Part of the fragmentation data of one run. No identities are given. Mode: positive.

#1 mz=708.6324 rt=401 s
Product m/z,Relative
708.633,999
327.200,106
184.073,56
133.086,24
185.075,19
177.112,17
88.113,9
593.536,8
89.058,7
706.366,6
691.464,5

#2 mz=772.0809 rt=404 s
Product m/z,Relative
761.584,999
760.580,989
184.073,570
724.504,140
599.501,120
723.489,71
600.507,68
723.510,63
504.343,46
578.527,32
185.073,31
577.517,26

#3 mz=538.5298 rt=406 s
Product m/z,Relative
520.509,999
264.268,758
502.498,116
282.279,86
252.269,62
490.499,25
521.138,22

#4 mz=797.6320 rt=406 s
Product m/z,Relative
608.569,999
184.073,496
607.562,122
185.076,89
783.565,69
761.583,58
780.585,56
786.593,50
760.586,50
762.597,47
782.569,37
784.567,35
186.077,31

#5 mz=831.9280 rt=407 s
Product m/z,Relative
811.603,999
810.594,902
812.605,422
184.073,399
185.076,40

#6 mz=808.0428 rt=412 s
Product m/z,Relative
787.601,999
786.600,602
788.606,431
184.073,364
185.076,45
749.507,31

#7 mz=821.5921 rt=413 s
Product m/z,Relative
810.595,999
184.073,411
773.511,144
649.514,101
809.589,89
808.581,69
786.612,50
787.604,44
788.610,39
811.586,39
185.076,38
526.324,30
812.616,26
650.535,24
652.524,21
786.585,20

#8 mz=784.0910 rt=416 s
Product m/z,Relative
184.073,999
185.077,73
780.548,38
760.594,34
759.575,32
125.001,25
781.551,22

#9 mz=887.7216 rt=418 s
Product m/z,Relative
786.597,999
184.072,104
787.603,59
808.578,37
788.605,23

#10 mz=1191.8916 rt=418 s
Product m/z,Relative
1191.883,999
786.597,832
787.601,652
810.597,518
809.584,430
808.582,337
811.599,236
788.609,163
184.072,94
789.604,50
1174.783,32
761.563,30
749.529,29
760.576,26
259.168,22
1006.568,18
1118.671,17

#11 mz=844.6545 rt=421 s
Product m/z,Relative
786.600,999
844.654,214
184.073,101

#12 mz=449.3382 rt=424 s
Product m/z,Relative
449.339,999
59.063,539
350.348,64
102.131,11

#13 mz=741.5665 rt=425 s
Product m/z,Relative
741.562,999
600.536,236
574.513,64
664.473,42
574.532,26
683.425,24
364.292,22
363.290,22
184.076,21
682.474,20
724.563,19
350.347,17
575.513,17
351.345,13
600.495,11
146.982,8
57.076,7
682.491,6
681.494,6
534.524,5

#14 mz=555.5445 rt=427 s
Product m/z,Relative
537.535,999
265.272,308
555.546,269
266.276,240
264.270,140
519.523,93
535.529,85
267.279,77
283.285,39
284.287,38
507.524,31
253.273,28
282.279,22
285.289,22

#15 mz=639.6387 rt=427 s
Product m/z,Relative
639.641,999
88.114,462
534.524,190
552.535,89
264.268,58
516.514,20
622.408,18
282.278,12

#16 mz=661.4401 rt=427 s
Product m/z,Relative
661.438,999
549.308,196
605.376,175
493.244,81
437.184,76
562.404,19
605.421,15
289.237,14
264.272,13
381.122,8

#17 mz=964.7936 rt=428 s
Product m/z,Relative
574.516,999
964.792,565
413.266,178

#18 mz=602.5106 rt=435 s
Product m/z,Relative
602.511,999
88.113,448
369.358,98
416.259,46
417.242,41
567.532,36
212.125,29
585.446,24
135.087,23
89.055,9

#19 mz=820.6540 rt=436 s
Product m/z,Relative
762.601,999
184.073,211

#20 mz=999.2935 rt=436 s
Product m/z,Relative
999.298,999
371.102,126
429.085,93
430.088,91
964.275,87
964.241,84
355.072,70
282.048,56
341.018,56
372.108,45
982.550,42
982.592,32
445.119,31
811.601,29
356.058,25
446.116,21
267.002,16
504.116,15
297.071,12
982.611,11
281.046,6

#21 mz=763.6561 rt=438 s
Product m/z,Relative
184.073,999
185.076,407
761.166,97
125.000,68
511.355,28
86.098,23

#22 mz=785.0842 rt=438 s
Product m/z,Relative
184.072,999
785.080,895
725.508,745
601.515,535
579.534,297
762.601,273
726.511,150
146.981,124
602.520,104
782.081,63
748.560,57
624.570,45
580.520,44
482.787,40
124.998,31

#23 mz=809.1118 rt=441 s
Product m/z,Relative
809.105,999
784.586,843
184.072,287
774.578,173
650.589,116
725.507,109
748.564,107
625.517,103
788.614,100
625.574,89
749.508,86
624.564,78
749.568,76
751.514,70
627.525,61
789.611,54
579.530,46
601.519,44
785.571,43
604.533,43
721.561,40
146.983,38

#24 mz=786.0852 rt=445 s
Product m/z,Relative
184.073,999
726.506,127
786.083,98
784.578,83
762.608,68
580.542,65
602.529,54
763.603,52
761.590,44
760.596,38
725.515,35
602.515,34
782.567,26
124.999,25
727.519,21
146.980,21

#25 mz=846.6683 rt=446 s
Product m/z,Relative
788.616,999
846.667,260
184.073,104

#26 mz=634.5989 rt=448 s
Product m/z,Relative
634.596,999
313.274,295
239.149,137
617.513,111
599.504,103
361.274,49
339.290,33
133.086,31
287.237,31
337.273,28
269.227,22
203.180,13
89.060,12
177.113,11
421.358,11
335.258,11
311.258,10
435.365,10
617.427,6

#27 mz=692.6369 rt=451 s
Product m/z,Relative
692.628,999
675.451,227
100.112,120
619.389,49
283.176,45
563.334,34
619.411,24
507.264,18
593.565,16
369.352,10
321.209,10
133.089,9
319.196,9
184.076,9
302.153,9
451.212,8
285.242,8
83.087,8
690.408,7
177.114,7
414.270,7
595.234,7

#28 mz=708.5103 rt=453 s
Product m/z,Relative
708.511,999
663.454,582
607.391,252
551.329,205
495.266,156
667.233,34
439.197,18
667.256,13
88.112,13

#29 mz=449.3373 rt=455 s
Product m/z,Relative
449.335,999
59.063,601
419.311,169
410.307,37
262.254,18
162.944,14

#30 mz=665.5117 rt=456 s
Product m/z,Relative
665.503,999
609.399,180
553.336,117
497.272,97
496.271,61
552.333,52
608.393,36
440.207,22
441.209,19
495.267,17
384.144,9
439.204,8
551.327,7

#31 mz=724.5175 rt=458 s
Product m/z,Relative
664.458,999
724.517,299
608.393,237
552.331,130
496.269,80
663.452,78
607.389,46
551.333,45
495.266,39
642.513,33

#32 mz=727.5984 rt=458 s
Product m/z,Relative
727.592,999
686.439,153
59.063,102
642.521,90
668.478,17
667.469,15
669.250,8
337.277,6
642.550,5

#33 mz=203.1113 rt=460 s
Product m/z,Relative
143.058,999
82.998,771
101.009,603
102.095,211
102.130,185
111.002,138
143.014,125
142.035,125
151.079,96
127.052,88
59.072,80
102.124,79
55.056,39
83.023,24

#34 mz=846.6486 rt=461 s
Product m/z,Relative
846.639,999
788.616,410
788.669,155
184.072,138
787.561,31
787.532,17
759.587,11
787.643,11
787.675,10
663.535,10

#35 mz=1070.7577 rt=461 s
Product m/z,Relative
663.453,999
680.478,238
607.385,189
1010.604,133
551.335,45
810.668,40
495.266,35
836.684,30

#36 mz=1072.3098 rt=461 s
Product m/z,Relative
1072.318,999
445.116,149
371.106,134
355.070,128
1037.299,112
429.083,104
503.109,88
1037.249,84
810.664,49
429.104,45
577.141,42
1010.638,41
519.115,40
281.057,36
445.140,23
223.061,13
664.439,11
221.084,6

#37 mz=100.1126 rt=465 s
Product m/z,Relative
100.114,999
55.057,992
83.087,787
58.067,45
53.041,32

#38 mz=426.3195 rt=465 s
Product m/z,Relative
426.319,999
264.270,139
417.320,129
162.946,106
222.020,36
374.381,15
184.066,14
118.922,10
102.126,10
417.298,10
307.198,9
100.116,8
417.823,8
409.413,8
404.331,8
402.293,8
384.218,8
325.292,7
88.111,6
396.779,5

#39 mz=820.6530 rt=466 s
Product m/z,Relative
762.601,999
761.619,331
184.073,211
637.630,133
791.118,65
429.237,51
818.060,32
430.251,31
587.599,26
636.633,24
785.628,23
760.614,22
760.632,21

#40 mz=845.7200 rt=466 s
Product m/z,Relative
787.668,999
845.712,250
184.073,175
787.594,105
758.570,50
786.599,23
786.547,21
683.640,21

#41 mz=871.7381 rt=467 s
Product m/z,Relative
813.683,999
871.734,168
184.073,152

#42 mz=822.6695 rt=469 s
Product m/z,Relative
809.652,999
184.073,678
763.573,243
776.590,217
764.608,138
750.582,137
808.582,81
652.597,75
639.591,69
626.594,68
639.532,39

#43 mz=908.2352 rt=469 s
Product m/z,Relative
908.238,999
371.101,203
355.069,189
445.118,133
429.090,92
341.019,64
281.050,61
519.138,34
267.001,33
835.661,27
223.063,19
836.671,19
297.080,18
415.038,18
503.101,17
521.111,14
809.652,14
813.367,13
777.585,12
845.538,12
207.027,10
850.663,9

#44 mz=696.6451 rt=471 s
Product m/z,Relative
696.648,999
311.295,197
581.544,98
577.516,47
423.311,29
579.530,17
397.290,10
339.291,5
679.540,5

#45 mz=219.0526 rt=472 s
Product m/z,Relative
98.976,999
159.033,321
158.997,110
54.988,53
71.953,34
203.139,31
98.996,22

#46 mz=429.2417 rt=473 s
Product m/z,Relative
429.240,999
165.089,229
149.103,46
411.365,45
102.125,41
177.089,38
401.355,30
201.128,24
88.111,23
88.118,21
59.062,20
177.124,20
275.200,19
137.093,17
81.072,17
205.124,16
383.332,15
165.160,14
341.020,14
89.115,11
191.102,10
163.114,10

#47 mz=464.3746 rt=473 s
Product m/z,Relative
464.368,999
74.098,843
429.094,122
434.312,106
447.127,99
431.084,98
425.297,97
171.143,87
88.112,81
274.172,52
447.106,50
102.126,32
147.067,29
59.061,24
343.015,22

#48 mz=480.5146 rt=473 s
Product m/z,Relative
480.514,999
88.113,608
89.116,295
420.321,81
90.119,30
445.357,22
420.819,21
90.094,15

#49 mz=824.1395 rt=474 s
Product m/z,Relative
812.610,999
764.594,596
184.073,446
640.603,431
824.128,388
776.600,354
812.649,282
765.592,180
765.614,176
809.657,137
753.536,137
810.606,135
811.651,122
629.544,115
652.602,114
753.568,109
765.453,92
811.591,85
810.658,76
814.711,71
821.024,67
641.589,63

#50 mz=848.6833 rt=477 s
Product m/z,Relative
790.628,999
686.654,214
184.073,204
789.566,137
668.644,118
789.480,82
685.652,66
667.639,36
665.562,23
684.644,21

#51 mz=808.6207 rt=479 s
Product m/z,Relative
667.602,999
749.510,531
625.516,379
749.621,304
184.074,242
625.633,126
603.535,65
748.620,42

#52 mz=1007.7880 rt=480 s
Product m/z,Relative
617.511,999
1007.778,863
413.266,638
823.659,67
764.580,25
947.615,23
824.692,22

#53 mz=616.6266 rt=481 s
Product m/z,Relative
616.623,999
88.114,306
420.308,155
581.535,152
420.831,129
599.427,123
102.126,51
100.110,25
185.162,23

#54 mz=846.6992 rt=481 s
Product m/z,Relative
788.615,999
787.560,550
684.649,486
666.646,275
184.073,156
759.569,106
663.571,96
743.550,73
641.593,42
788.687,41
648.634,34

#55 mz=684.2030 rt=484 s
Product m/z,Relative
684.203,999
429.088,287
341.017,182
355.070,112
221.084,56
281.051,34
207.032,27
266.998,25
400.983,20
147.065,15
295.102,12
489.056,11
474.999,9
445.118,8
73.048,7
324.988,7

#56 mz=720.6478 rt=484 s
Product m/z,Relative
720.645,999
579.533,985
100.113,169
603.596,127
621.597,78
660.500,61
184.071,53
369.354,50
702.610,38
685.704,33
321.210,29
253.258,23

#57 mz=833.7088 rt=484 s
Product m/z,Relative
833.705,999
184.073,141
671.664,69
774.508,58
650.517,47
653.647,30
774.578,28
650.573,23
669.657,22
670.648,21
774.623,14
804.143,13
651.633,11
824.651,10
830.992,9
774.641,8
670.673,8
692.601,7
650.663,7
823.668,7
652.653,7
124.997,6

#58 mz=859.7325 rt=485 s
Product m/z,Relative
801.680,999
859.729,363
184.072,176
758.574,54
824.678,44
800.551,30
676.523,27
849.659,25
469.327,24
696.674,23

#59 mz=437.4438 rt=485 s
Product m/z,Relative
392.289,999
149.023,599
88.113,418
150.027,344
167.034,163
280.162,129
377.195,112
168.038,105
279.160,96
391.275,91
350.333,86
262.141,37
262.160,37
256.955,37
256.973,37
57.073,35
113.141,33
377.230,30
71.085,26
114.137,25

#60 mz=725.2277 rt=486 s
Product m/z,Relative
725.219,999
335.127,820
413.266,642
59.063,328
643.532,290
666.496,194
542.494,165
708.501,126
665.479,102
690.517,93
643.501,90
88.121,33
357.195,22

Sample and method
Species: Rattus norvegicus
Time: 14 week of age
Sex: Male
Strain: high capacity runner (HCR)
Method: RP LC-QTOF
Treatment: untrained control
Material: plasma
Project: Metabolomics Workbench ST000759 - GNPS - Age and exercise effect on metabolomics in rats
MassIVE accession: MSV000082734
